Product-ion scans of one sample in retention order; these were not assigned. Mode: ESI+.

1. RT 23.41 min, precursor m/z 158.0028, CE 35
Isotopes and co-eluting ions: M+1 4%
(117.0167 1000)|(107.0594 265)

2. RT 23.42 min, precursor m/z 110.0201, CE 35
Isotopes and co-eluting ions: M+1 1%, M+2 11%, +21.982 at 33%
(89.7290 1000)|(98.4446 172)

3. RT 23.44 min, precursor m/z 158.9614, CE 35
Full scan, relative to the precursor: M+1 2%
(97.0633 1000)|(117.0776 308)|(114.9789 182)|(107.0444 86)|(118.0412 74)
(128.9661 73)

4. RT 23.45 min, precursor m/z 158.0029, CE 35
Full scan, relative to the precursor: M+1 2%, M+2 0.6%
(117.0482 1000)|(107.0436 264)

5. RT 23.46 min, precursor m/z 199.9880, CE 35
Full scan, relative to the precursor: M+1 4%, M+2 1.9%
(159.0053 1000)|(176.9617 34)

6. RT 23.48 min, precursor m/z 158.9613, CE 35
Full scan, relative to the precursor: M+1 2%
(97.0755 1000)|(117.0693 296)|(114.9627 185)|(107.0454 85)|(129.0389 77)
(118.0303 74)|(101.0139 33)

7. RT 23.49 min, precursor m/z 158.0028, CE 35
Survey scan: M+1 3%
(116.9983 1000)|(107.0651 271)

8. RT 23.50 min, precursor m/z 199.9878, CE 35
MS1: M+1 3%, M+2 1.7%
(158.9914 1000)

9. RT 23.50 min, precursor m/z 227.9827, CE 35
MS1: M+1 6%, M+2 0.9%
(186.9830 1000)

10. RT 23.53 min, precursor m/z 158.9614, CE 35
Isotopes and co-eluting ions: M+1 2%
(97.0330 1000)|(117.0152 292)|(115.0470 157)|(107.0111 85)|(129.0078 77)
(118.0565 72)

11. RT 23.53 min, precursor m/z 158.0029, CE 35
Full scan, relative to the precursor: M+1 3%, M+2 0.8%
(117.0615 1000)|(107.0343 262)

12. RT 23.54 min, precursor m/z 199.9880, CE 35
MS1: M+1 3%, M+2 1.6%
(159.0160 1000)|(176.8852 35)

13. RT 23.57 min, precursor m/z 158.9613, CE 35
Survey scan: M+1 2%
(97.0375 1000)|(117.0328 304)|(114.9563 184)|(118.0906 81)|(107.0321 79)
(128.9804 68)|(101.0579 30)

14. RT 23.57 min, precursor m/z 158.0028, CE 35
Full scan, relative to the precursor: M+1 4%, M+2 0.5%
(117.0666 1000)|(107.0281 268)

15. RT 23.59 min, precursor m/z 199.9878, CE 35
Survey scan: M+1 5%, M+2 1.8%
(158.9846 1000)

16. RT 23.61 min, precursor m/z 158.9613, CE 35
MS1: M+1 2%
(97.0484 1000)|(117.0303 206)|(114.9482 178)|(118.0174 86)|(129.0708 79)
(107.0946 55)|(101.0312 31)

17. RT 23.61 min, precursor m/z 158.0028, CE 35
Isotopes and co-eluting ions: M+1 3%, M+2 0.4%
(117.0348 1000)|(107.0457 269)

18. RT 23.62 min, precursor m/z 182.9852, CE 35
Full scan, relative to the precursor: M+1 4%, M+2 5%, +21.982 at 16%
(142.0072 1000)|(139.1006 61)

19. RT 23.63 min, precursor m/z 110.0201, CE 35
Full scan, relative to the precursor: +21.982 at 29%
(89.6854 1000)|(98.4458 266)

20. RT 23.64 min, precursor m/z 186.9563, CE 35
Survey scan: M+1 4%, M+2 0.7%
(145.9614 1000)|(115.0176 262)|(125.0413 234)|(143.0235 194)|(97.0405 180)
(129.0284 91)|(163.9083 88)|(147.0405 43)

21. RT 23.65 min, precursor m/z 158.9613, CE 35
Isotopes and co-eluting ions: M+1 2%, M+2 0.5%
(97.0576 1000)|(117.0151 281)|(115.0333 175)|(107.0367 76)|(118.0470 75)
(129.0822 75)|(100.9738 32)

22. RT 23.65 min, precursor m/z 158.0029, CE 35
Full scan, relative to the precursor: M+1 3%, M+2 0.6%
(117.0396 1000)|(107.0592 282)

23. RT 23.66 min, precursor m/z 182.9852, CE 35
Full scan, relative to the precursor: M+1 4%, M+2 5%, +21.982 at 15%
(141.9870 1000)|(139.1165 59)

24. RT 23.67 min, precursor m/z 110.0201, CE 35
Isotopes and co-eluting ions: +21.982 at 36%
(110.0207 1000)|(105.0252 53)|(106.9722 16)|(108.1137 14)|(103.1250 9)

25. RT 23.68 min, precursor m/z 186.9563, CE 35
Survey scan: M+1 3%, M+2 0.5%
(146.0133 1000)|(115.0045 296)|(125.0126 237)|(143.0195 209)|(97.0637 178)
(163.8414 85)|(129.1034 80)|(147.0423 43)|(142.0609 40)

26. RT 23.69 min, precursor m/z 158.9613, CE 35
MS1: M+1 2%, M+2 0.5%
(97.1126 1000)|(117.0639 279)|(114.9663 202)|(118.0247 78)|(128.9975 72)
(107.0526 64)

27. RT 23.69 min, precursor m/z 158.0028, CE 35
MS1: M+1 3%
(117.0223 1000)|(107.0397 291)

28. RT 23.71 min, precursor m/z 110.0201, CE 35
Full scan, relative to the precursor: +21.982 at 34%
(89.6945 1000)|(98.3980 202)

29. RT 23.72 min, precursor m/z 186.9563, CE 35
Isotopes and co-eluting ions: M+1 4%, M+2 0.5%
(145.9452 1000)|(114.9926 275)|(125.0160 226)|(142.9933 185)|(97.0434 180)
(163.8898 86)|(128.9754 85)|(147.0907 41)

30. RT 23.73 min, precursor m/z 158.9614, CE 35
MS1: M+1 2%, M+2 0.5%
(97.0769 1000)|(117.0312 293)|(114.9911 187)|(118.0215 84)|(107.0228 83)
(129.0626 75)

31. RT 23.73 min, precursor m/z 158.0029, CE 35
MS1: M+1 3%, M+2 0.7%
(117.0517 1000)|(107.0640 297)

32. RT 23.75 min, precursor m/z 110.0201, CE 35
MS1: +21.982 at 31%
(89.6374 1000)|(98.4505 318)

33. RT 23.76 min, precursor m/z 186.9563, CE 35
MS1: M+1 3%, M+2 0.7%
(145.9981 1000)|(114.9960 288)|(124.9943 233)|(143.0300 201)|(97.0849 179)
(129.0015 87)|(163.8942 85)|(147.0416 40)|(142.1057 38)

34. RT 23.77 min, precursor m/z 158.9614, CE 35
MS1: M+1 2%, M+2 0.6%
(97.0640 1000)|(117.0835 363)|(114.9260 193)|(107.0353 99)|(117.9976 79)
(128.9769 75)|(100.9938 34)

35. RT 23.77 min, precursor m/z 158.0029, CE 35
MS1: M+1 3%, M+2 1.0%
(117.0603 1000)|(107.0285 284)

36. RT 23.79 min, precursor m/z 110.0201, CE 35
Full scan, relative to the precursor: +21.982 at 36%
(89.5849 1000)|(98.3754 304)

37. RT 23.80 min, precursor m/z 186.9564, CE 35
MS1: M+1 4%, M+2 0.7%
(145.9285 1000)|(115.0276 277)|(125.0203 241)|(142.9757 178)|(97.0247 169)
(163.9338 94)|(128.9530 87)|(146.9731 46)

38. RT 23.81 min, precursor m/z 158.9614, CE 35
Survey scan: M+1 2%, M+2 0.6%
(97.0203 1000)|(116.9911 295)|(115.0323 183)|(118.0161 83)|(107.0447 81)
(128.9656 76)

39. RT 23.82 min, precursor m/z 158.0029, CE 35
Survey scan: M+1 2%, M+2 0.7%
(117.0379 1000)|(107.0671 271)

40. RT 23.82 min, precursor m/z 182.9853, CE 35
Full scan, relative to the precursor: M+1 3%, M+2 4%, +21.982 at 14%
(142.0068 1000)|(139.0204 66)

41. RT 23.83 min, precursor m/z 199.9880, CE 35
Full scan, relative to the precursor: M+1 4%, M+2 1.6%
(158.9681 1000)

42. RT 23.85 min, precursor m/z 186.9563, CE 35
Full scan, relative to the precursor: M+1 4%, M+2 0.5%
(146.0132 1000)|(115.0745 283)|(125.0381 233)|(143.0440 200)|(97.0777 165)
(163.8831 83)|(129.0660 81)|(146.9847 43)|(142.1468 40)

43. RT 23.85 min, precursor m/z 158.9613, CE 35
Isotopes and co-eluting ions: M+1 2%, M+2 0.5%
(97.0667 1000)|(115.0242 196)|(117.0794 189)|(129.0024 76)|(118.0327 71)
(107.0415 54)|(101.0371 30)

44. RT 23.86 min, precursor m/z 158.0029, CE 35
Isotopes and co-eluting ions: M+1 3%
(117.0676 1000)|(107.1357 288)

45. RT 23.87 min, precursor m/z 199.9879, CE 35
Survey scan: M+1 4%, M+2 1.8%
(159.0077 1000)

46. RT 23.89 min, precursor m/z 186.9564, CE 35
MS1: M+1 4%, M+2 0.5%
(145.9717 1000)|(115.0142 303)|(125.0029 231)|(143.0373 210)|(97.0574 176)
(129.0756 93)|(163.8800 89)|(146.9940 45)|(142.0994 40)

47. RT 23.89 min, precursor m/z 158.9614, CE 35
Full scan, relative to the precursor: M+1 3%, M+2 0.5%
(97.0415 1000)|(117.0524 314)|(115.0485 180)|(107.0538 89)|(129.0023 72)
(118.0348 70)

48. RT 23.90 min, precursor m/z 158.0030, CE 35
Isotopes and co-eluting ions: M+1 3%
(117.0428 1000)|(107.1304 273)

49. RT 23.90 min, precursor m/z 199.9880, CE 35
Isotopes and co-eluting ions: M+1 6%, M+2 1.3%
(158.9701 1000)

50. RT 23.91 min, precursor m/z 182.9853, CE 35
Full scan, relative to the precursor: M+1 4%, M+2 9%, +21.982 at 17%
(142.0485 1000)|(139.1102 71)

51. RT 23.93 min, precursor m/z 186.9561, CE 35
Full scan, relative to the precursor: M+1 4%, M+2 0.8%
(145.9371 1000)|(114.9936 285)|(124.9674 238)|(143.0093 197)|(97.0136 189)
(163.9654 94)|(128.9653 90)|(147.0018 53)|(142.1538 43)

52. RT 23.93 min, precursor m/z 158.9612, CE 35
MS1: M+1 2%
(97.0511 1000)|(117.0453 300)|(115.0084 164)|(107.1127 83)|(118.0741 77)
(129.0428 71)

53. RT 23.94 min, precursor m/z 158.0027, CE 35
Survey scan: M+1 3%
(117.0485 1000)|(107.0243 293)

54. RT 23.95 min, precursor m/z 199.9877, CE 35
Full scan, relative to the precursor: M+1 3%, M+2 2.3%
(158.9682 1000)|(176.8859 36)

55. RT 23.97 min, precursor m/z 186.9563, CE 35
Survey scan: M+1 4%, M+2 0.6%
(146.0101 1000)|(115.0505 284)|(125.0320 241)|(143.0527 201)|(97.0836 171)
(129.0529 87)|(163.8515 77)|(147.0639 36)

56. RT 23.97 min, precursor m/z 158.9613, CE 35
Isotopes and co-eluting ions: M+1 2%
(97.0721 1000)|(117.0463 286)|(115.0460 167)|(118.0553 76)|(107.0332 74)
(129.1057 69)|(101.0077 31)

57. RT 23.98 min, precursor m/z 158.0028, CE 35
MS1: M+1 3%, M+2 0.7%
(117.0553 1000)|(107.0730 290)

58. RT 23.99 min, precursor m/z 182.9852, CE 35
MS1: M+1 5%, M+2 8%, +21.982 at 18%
(142.0125 1000)|(139.1161 72)

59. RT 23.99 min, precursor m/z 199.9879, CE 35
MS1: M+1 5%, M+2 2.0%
(158.9784 1000)

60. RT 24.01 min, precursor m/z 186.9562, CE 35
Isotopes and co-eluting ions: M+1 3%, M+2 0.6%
(145.9771 1000)|(115.0364 292)|(125.0277 228)|(143.0430 190)|(97.0564 164)
(129.0254 86)|(163.9002 83)|(147.0059 36)

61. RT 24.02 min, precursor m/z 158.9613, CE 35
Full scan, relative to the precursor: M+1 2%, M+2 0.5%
(97.0349 1000)|(117.0403 292)|(115.0160 171)|(107.0374 80)|(118.0205 77)
(129.0431 68)|(100.9997 31)

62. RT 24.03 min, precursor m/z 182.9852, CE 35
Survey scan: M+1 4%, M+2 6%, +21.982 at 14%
(142.0139 1000)|(139.0527 62)

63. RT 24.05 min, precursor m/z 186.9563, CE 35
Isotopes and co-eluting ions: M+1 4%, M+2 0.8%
(145.9596 1000)|(115.0060 275)|(125.0420 229)|(143.0284 200)|(97.0807 178)
(128.9765 89)|(163.8866 81)|(142.1856 47)|(147.0406 47)

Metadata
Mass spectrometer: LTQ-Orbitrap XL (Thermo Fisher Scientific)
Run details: blank injection
Data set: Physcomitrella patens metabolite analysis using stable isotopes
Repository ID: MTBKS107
